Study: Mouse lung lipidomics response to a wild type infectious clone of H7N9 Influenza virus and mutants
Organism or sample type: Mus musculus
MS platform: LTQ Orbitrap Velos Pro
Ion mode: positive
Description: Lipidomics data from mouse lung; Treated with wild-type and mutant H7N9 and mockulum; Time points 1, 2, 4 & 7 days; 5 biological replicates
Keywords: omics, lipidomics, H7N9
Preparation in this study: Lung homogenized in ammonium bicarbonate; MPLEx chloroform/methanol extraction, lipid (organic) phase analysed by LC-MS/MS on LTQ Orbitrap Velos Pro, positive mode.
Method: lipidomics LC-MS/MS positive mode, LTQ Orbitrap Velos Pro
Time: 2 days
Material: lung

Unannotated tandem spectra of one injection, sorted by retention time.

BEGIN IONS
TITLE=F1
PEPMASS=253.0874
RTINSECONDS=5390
169.0781 11
177.1519 5
193.0738 16
195.0659 16
197.2219 7
207.2058 7
211.0069 100
217.1701 12
235.1805 62
236.1418 5
END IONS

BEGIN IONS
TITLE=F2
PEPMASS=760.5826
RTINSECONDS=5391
184.0009 100
281.0226 17
282.0407 9
282.9731 10
431.0974 8
504.1835 10
505.1984 13
700.7343 11
741.8827 10
742.8445 30
END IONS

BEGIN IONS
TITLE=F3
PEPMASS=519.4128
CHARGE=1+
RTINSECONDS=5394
327.2373 11
387.2251 12
431.4099 11
445.2236 18
459.2689 39
461.3445 27
475.4102 12
500.5841 13
501.4871 100
502.4030 16
END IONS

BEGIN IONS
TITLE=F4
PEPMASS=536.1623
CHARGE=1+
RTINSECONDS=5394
149.0441 56
167.0544 12
221.0832 11
281.0498 72
299.0603 100
341.0165 11
344.9748 23
359.0269 14
415.0345 42
476.8680 14
END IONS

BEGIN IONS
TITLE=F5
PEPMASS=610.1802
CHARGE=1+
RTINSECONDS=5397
149.0441 19
221.0831 33
239.0935 15
281.0497 15
283.2617 14
285.0082 40
299.0602 23
355.0680 100
400.9827 13
415.0350 9
END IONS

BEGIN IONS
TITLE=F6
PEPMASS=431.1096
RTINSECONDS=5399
209.0064 11
210.9562 8
237.0349 52
318.8857 51
320.9182 100
342.9937 16
371.2240 6
373.2289 7
413.1215 24
414.2340 5
END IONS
